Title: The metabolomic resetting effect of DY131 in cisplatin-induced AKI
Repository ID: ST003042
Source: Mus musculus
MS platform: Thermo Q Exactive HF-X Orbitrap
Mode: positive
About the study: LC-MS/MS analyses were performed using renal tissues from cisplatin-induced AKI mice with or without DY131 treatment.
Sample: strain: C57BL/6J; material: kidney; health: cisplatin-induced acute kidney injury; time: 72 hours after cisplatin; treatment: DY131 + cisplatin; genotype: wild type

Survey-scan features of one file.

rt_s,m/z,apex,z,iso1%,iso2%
248,172.1,2.8e4,-,-,-
249,616.4,3.5e5,-,-,-
249,601.7,3.2e5,-,-,-
249,914.5,3.1e5,1,46,-
249,100.0,3.0e5,-,-,-
249,200.1,1.8e5,-,-,-
249,148.0,1.4e5,-,-,-
249,595.4,1.3e5,-,-,-
249,595.7,1.1e5,-,-,-
249,610.4,1.0e5,-,-,-
249,135.6,5.8e4,-,-,-
249,625.4,5.1e4,-,-,-
249,252.1,3.2e4,-,-,-
249,234.2,1.9e4,-,-,-
250,915.1,3.0e5,-,-,-
250,631.1,2.6e5,-,-,-
250,332.2,1.7e5,-,-,-
250,937.1,1.7e5,-,-,-
250,937.6,1.1e5,-,-,-
250,483.3,7.2e4,-,-,-
250,522.3,5.6e4,-,-,-
250,272.1,5.4e4,-,-,-
250,497.3,3.0e4,-,-,-
251,140.0,1.4e5,-,-,-
251,959.1,1.3e5,-,-,-
251,268.1,1.1e5,-,-,-
251,162.1,9.7e4,-,-,-
251,610.0,8.8e4,-,-,-
251,505.3,6.6e4,-,-,-
251,808.6,4.0e4,-,-,-
252,220.1,3.4e5,-,-,-
252,174.0,2.2e5,-,-,-
252,190.0,1.9e5,-,-,-
252,203.1,1.5e5,-,-,-
252,187.1,5.6e4,-,-,-
252,131.1,4.3e4,-,-,-
252,228.2,2.4e4,-,-,-
253,645.1,3.6e5,1,19,-
253,660.4,1.5e5,-,-,-
253,958.6,1.4e5,1,56,-
253,758.6,1.2e5,-,-,-
253,981.1,7.7e4,-,-,-
253,527.3,6.8e4,-,-,-
253,566.7,6.5e4,-,-,-
253,1003.1,4.5e4,-,-,-
253,1002.6,4.4e4,-,-,-
253,81.0,4.1e4,-,-,-
253,109.1,3.5e4,-,-,-
253,252.2,3.2e4,-,-,-
254,645.4,3.6e5,-,-,-
254,660.1,2.5e5,-,-,-
254,142.1,2.1e5,-,-,-
254,587.7,6.9e4,-,-,-
254,157.1,5.9e4,-,-,-
254,218.1,4.5e4,-,-,-
254,938.1,4.5e4,-,-,-
254,212.2,4.0e4,-,-,-
254,505.8,3.1e4,-,-,-
255,659.7,2.7e5,1,29,-
255,674.7,2.1e5,-,-,-
255,936.6,1.8e5,-,-,-
255,175.0,1.7e5,-,-,-
255,271.1,8.7e4,-,-,-
255,253.1,5.8e4,-,-,-
255,176.1,5.3e4,-,-,-
255,981.6,4.9e4,-,-,-
255,154.0,4.4e4,-,-,-
255,183.1,3.8e4,-,-,-
256,159.0,3.3e5,-,-,-
256,316.2,2.9e5,1,13,-
256,88.0,2.2e5,-,-,-
256,675.1,1.1e5,-,-,-
256,689.1,1.1e5,-,-,-
256,624.7,7.6e4,-,-,-
256,704.1,7.2e4,-,-,-
256,265.1,5.7e4,-,-,-
256,718.4,5.2e4,-,-,-
256,209.1,2.9e4,-,-,-
256,168.1,2.6e4,-,-,-
256,419.3,2.1e4,-,-,-
257,704.4,6.7e4,-,-,-
257,593.4,5.6e4,-,-,-
257,250.0,5.2e4,-,-,-
257,179.1,2.7e4,-,-,-
258,233.1,3.9e4,-,-,-
258,733.1,3.4e4,-,-,-
259,718.8,6.0e4,-,-,-
259,150.0,4.9e4,-,-,-
259,733.4,4.3e4,-,-,-
259,230.1,3.8e4,-,-,-
259,236.1,3.4e4,-,-,-
259,732.1,2.3e4,-,-,-
259,322.2,1.7e4,-,-,-
260,298.1,3.1e5,-,-,-
260,184.1,2.3e5,-,-,-
260,645.7,2.1e5,-,-,-
260,162.1,1.6e5,-,-,-
260,570.3,1.3e5,1,38,-
260,259.1,1.1e5,-,-,-
260,703.8,8.1e4,1,41,-
260,980.6,7.7e4,-,-,-
260,216.1,4.7e4,-,-,-
260,674.4,1.9e5,1,29,-
260,689.8,7.1e4,-,-,-
260,488.2,6.1e4,-,-,-
260,310.2,3.1e4,-,-,-
260,702.4,2.6e4,-,-,-
261,160.1,3.2e5,-,-,-
261,355.1,3.1e5,1,11,-
261,266.1,1.0e5,-,-,-
261,263.1,9.1e4,-,-,-
261,568.3,4.5e4,-,-,-
261,479.3,4.4e4,-,-,-
261,690.1,4.1e4,-,-,-
261,1025.1,3.1e4,-,-,-
261,748.1,2.2e4,-,-,-
261,1003.6,2.0e4,-,-,-
261,746.4,1.8e4,-,-,-
262,143.1,6.5e4,-,-,-
262,704.1,6.2e4,-,-,-
262,662.3,5.5e4,-,-,-
262,339.0,3.0e4,-,-,-
262,1024.6,2.4e4,-,-,-
262,164.1,1.8e4,-,-,-
263,385.3,3.7e5,-,-,-
263,174.1,2.2e5,-,-,-
263,689.4,1.3e5,-,-,-
263,299.1,3.9e4,-,-,-
263,80.0,3.6e4,-,-,-
263,335.1,2.7e4,-,-,-
263,203.2,2.7e4,-,-,-
264,188.1,3.3e5,-,-,-
264,603.3,2.0e5,-,-,-
264,258.1,1.7e5,-,-,-
264,638.3,1.6e5,1,29,-
264,303.1,1.4e5,-,-,-
264,210.1,1.4e5,-,-,-
264,226.2,1.3e5,-,-,-
264,643.3,1.0e5,-,-,-
264,659.3,6.6e4,-,-,-
264,161.0,5.0e4,-,-,-
264,522.3,4.8e4,-,-,-
264,156.1,4.1e4,-,-,-
265,196.0,3.9e5,-,-,-
265,126.1,3.0e5,-,-,-
265,86.1,1.7e5,-,-,-
265,214.1,1.4e5,-,-,-
265,162.1,1.3e5,-,-,-
265,159.1,9.2e4,-,-,-
265,117.1,7.0e4,-,-,-
265,254.1,6.5e4,-,-,-
265,281.1,6.0e4,-,-,-
265,95.1,4.9e4,-,-,-
265,248.1,4.6e4,-,-,-
265,877.5,4.6e4,-,-,-
265,256.3,4.5e4,-,-,-
265,215.0,4.3e4,-,-,-
265,719.1,4.2e4,-,-,-
265,209.2,2.7e4,-,-,-
265,270.1,2.5e4,-,-,-
265,213.2,1.6e4,-,-,-
266,169.1,2.0e5,-,-,-
266,88.1,1.9e5,-,-,-
266,97.1,1.1e5,-,-,-
266,98.1,7.3e4,-,-,-
266,151.1,4.6e4,-,-,-
266,235.1,2.5e4,-,-,-
266,243.1,2.0e4,-,-,-
266,605.7,2.0e4,-,-,-
267,85.1,1.9e5,-,-,-
267,110.1,1.1e5,-,-,-
267,176.1,4.8e4,-,-,-
267,505.3,4.0e4,-,-,-
267,82.1,2.2e4,-,-,-
267,314.1,1.9e4,-,-,-
268,74.1,3.4e5,-,-,-
268,337.3,2.9e5,1,21,18
268,304.2,2.2e5,-,-,-
268,129.1,2.0e5,-,-,-
268,921.5,1.1e5,1,38,-
268,922.0,8.5e4,1,32,-
268,899.5,6.3e4,1,48,-
268,620.7,6.2e4,-,-,-
268,635.4,5.8e4,-,-,-
268,635.7,5.4e4,-,-,-
268,548.3,5.2e4,-,-,-
268,620.4,4.8e4,-,-,-
268,256.1,4.4e4,-,-,-
268,878.0,3.9e4,-,-,-
268,343.1,3.0e4,-,-,-
268,197.0,2.2e4,-,-,-
269,139.1,2.2e5,-,-,-
269,944.1,1.1e5,1,30,-
269,524.3,1.0e5,-,-,-
269,649.7,1.0e5,1,38,-
269,252.2,8.4e4,-,-,-
269,234.0,6.2e4,-,-,-
269,650.4,5.8e4,-,-,-
269,597.3,5.7e4,-,-,-
269,900.0,4.3e4,-,-,-
269,230.2,2.1e4,-,-,-
269,233.1,1.8e4,-,-,-
270,806.6,2.2e5,1,42,23
270,190.1,2.0e5,1,16,-
270,792.6,1.8e5,-,-,-
270,664.4,1.5e5,1,30,-
270,313.3,1.4e5,-,-,-
270,679.7,1.1e5,-,-,-
270,965.6,1.1e5,1,66,-
270,650.1,9.1e4,-,-,-
270,665.1,8.4e4,-,-,-
270,635.0,8.4e4,-,-,-
270,496.3,7.8e4,-,-,-
270,943.6,7.7e4,1,69,-
270,784.6,6.2e4,-,-,-
270,173.1,5.8e4,-,-,-
270,759.6,5.6e4,1,72,-
270,818.6,4.5e4,-,-,-
270,786.6,3.6e4,-,-,-
270,419.3,2.3e4,-,-,-
270,228.2,2.1e4,-,-,-
271,679.1,1.9e5,1,32,-
271,302.1,1.3e5,-,-,-
271,966.1,1.1e5,-,-,-
271,988.1,1.0e5,-,-,-
271,987.6,9.8e4,1,65,-
271,200.0,7.4e4,-,-,-
271,318.1,6.9e4,-,-,-
271,115.1,4.2e4,-,-,-
271,541.3,3.7e4,-,-,-
272,280.1,3.7e5,-,-,-
272,498.3,2.1e5,-,-,-
272,694.4,1.6e5,-,-,-
272,664.7,1.2e5,-,-,-
272,1009.6,1.0e5,1,58,-
272,1010.1,1.0e5,-,-,-
272,673.4,2.4e4,-,-,-
273,693.7,2.4e5,1,36,-
273,694.1,2.3e5,-,-,-
273,709.1,2.2e5,-,-,-
273,679.4,1.9e5,-,-,-
273,1031.6,9.6e4,1,61,-
273,1032.1,7.7e4,-,-,-
273,669.4,5.0e4,-,-,-
273,673.7,4.2e4,-,-,-
273,659.1,3.7e4,-,-,-
273,236.1,3.5e4,-,-,-
273,639.3,3.0e4,-,-,-
273,849.5,2.8e4,-,-,-
274,708.4,2.9e5,1,39,-
274,122.5,2.8e4,-,-,-
274,234.1,2.1e4,-,-,-
275,708.8,3.3e5,-,-,-
275,339.3,7.5e4,-,-,-
275,201.0,6.7e4,-,-,-
275,195.0,6.0e4,-,-,-
275,703.4,4.0e4,-,-,-
275,703.1,3.8e4,-,-,-
275,665.7,2.4e4,-,-,-
275,723.4,3.7e5,-,-,-
275,244.1,2.2e5,-,-,-
275,204.1,7.7e4,-,-,-
275,585.3,4.0e4,-,-,-
275,747.1,4.0e4,-,-,-
275,186.1,3.9e4,-,-,-
275,260.1,3.8e4,-,-,-
275,236.1,3.1e4,-,-,-
275,717.8,2.9e4,-,-,-
277,238.1,8.4e4,-,-,-
277,732.4,4.4e4,-,-,-
277,72.0,1.4e4,-,-,-
277,752.4,3.9e5,1,51,-
277,737.8,3.7e5,1,36,-
277,738.4,2.8e5,-,-,-
277,723.8,2.4e5,-,-,-
277,206.1,2.2e5,-,-,-
277,199.0,1.7e5,-,-,-
277,182.0,1.6e5,-,-,-
277,768.1,1.5e5,-,-,-
277,555.3,1.5e5,-,-,-
277,313.3,1.2e5,-,-,-
277,185.0,5.9e4,-,-,-
277,183.1,4.1e4,-,-,-
277,717.4,3.3e4,-,-,-
277,789.1,2.8e4,-,-,-
277,536.2,2.4e4,-,-,-
277,331.1,1.8e4,-,-,-
278,90.1,3.2e5,-,-,-
278,231.1,3.1e5,-,-,-
278,154.0,5.0e4,-,-,-
278,313.1,3.4e4,-,-,-
278,666.1,2.4e4,-,-,-
278,209.2,1.9e4,-,-,-
279,224.1,1.7e5,-,-,-
279,680.4,4.5e4,-,-,-
279,372.1,1.1e4,-,-,-
280,256.1,1.2e5,1,29,-
280,77.0,6.8e4,-,-,-
280,695.8,6.4e4,-,-,-
280,680.8,5.1e4,-,-,-
280,203.1,5.0e4,-,-,-
280,702.8,3.6e4,-,-,-
280,198.2,2.1e4,-,-,-
281,709.8,1.2e5,-,-,-
281,710.1,1.1e5,-,-,-
281,695.1,6.6e4,-,-,-
281,695.4,5.7e4,-,-,-
281,710.4,5.4e4,-,-,-
281,623.3,3.7e4,-,-,-
281,314.1,3.5e4,-,-,-
282,753.1,3.6e5,1,66,-
282,782.5,3.5e5,1,79,-
282,767.8,3.4e5,1,68,-
282,739.1,1.9e5,-,-,-
282,724.4,1.8e5,-,-,-
282,797.5,1.6e5,-,-,-
282,724.8,1.5e5,-,-,-
282,725.1,9.1e4,-,-,-
282,241.0,5.8e4,-,-,-
282,187.1,4.8e4,-,-,-
283,797.1,3.6e5,1,81,-
283,841.2,2.5e5,-,-,-
283,739.5,1.8e5,-,-,-
283,739.8,1.5e5,-,-,-
283,226.2,1.3e5,-,-,-
283,754.5,1.2e5,-,-,-
283,283.1,9.2e4,-,-,-
283,613.2,5.5e4,-,-,-
283,359.1,4.5e4,-,-,-
283,358.2,3.6e4,-,-,-
284,811.1,3.3e5,1,44,-
284,107.0,2.2e5,-,-,-
284,131.0,1.9e5,-,-,-
284,769.1,1.3e5,-,-,-
284,899.2,1.0e5,-,-,-
284,264.1,8.0e4,-,-,-
284,667.9,6.5e4,-,-,-
284,194.1,5.0e4,-,-,-
284,80.0,3.4e4,-,-,-
284,81.0,1.8e4,-,-,-
285,144.1,3.4e5,-,-,-
285,811.8,3.0e5,-,-,-
285,298.1,2.9e5,-,-,-
285,870.2,2.8e5,-,-,-
285,826.5,2.8e5,1,82,-
285,798.5,2.0e5,-,-,-
285,783.8,1.8e5,-,-,-
285,149.1,1.6e5,-,-,-
285,91.1,1.4e5,-,-,-
285,294.1,1.3e5,-,-,-
285,490.3,8.4e4,-,-,-
285,534.3,8.0e4,-,-,-
285,275.0,7.9e4,-,-,-
285,701.2,7.0e4,-,-,-
285,446.2,6.9e4,-,-,-
285,578.3,6.7e4,-,-,-
285,219.1,6.3e4,-,-,-
285,119.1,5.6e4,-,-,-
286,812.8,3.3e5,-,-,-
286,840.5,3.3e5,1,52,-
286,855.2,2.7e5,1,46,-
286,812.5,2.1e5,-,-,-
286,266.1,1.8e5,-,-,-
286,885.2,1.7e5,-,-,-
286,163.1,1.7e5,-,-,-
286,827.8,1.5e5,-,-,-
286,388.0,9.0e4,-,-,-
286,116.1,8.6e4,-,-,-
286,158.1,8.2e4,-,-,-
286,646.1,7.5e4,-,-,-
286,316.0,7.1e4,-,-,-
286,295.1,6.3e4,-,-,-
286,386.2,4.4e4,-,-,-
287,229.2,3.3e5,-,-,-
287,855.5,2.9e5,1,69,-
287,842.2,2.3e5,-,-,-
287,146.1,1.7e5,-,-,-
287,813.2,1.3e5,-,-,-
287,320.1,8.6e4,-,-,-
287,347.1,7.3e4,-,-,-
287,624.4,4.4e4,-,-,-
288,855.8,2.4e5,-,-,-
288,869.8,2.1e5,1,55,-
288,929.2,6.9e4,-,-,-
289,870.5,2.1e5,-,-,-
290,884.9,2.4e5,-,-,-
292,722.9,1.7e5,-,-,-
292,734.3,1.1e5,-,-,-
293,756.3,1.4e5,-,-,-
293,701.5,1.4e5,-,-,-
293,88.1,1.4e5,-,-,-
294,117.7,1.8e5,-,-,-
295,257.1,2.8e5,-,-,-
297,199.1,3.5e5,-,-,-
297,176.1,1.8e5,-,-,-
297,196.0,1.4e5,-,-,-
298,306.1,2.0e5,-,-,-
298,247.2,1.9e5,-,-,-
299,83.1,1.3e5,-,-,-
299,307.1,8.8e4,-,-,-
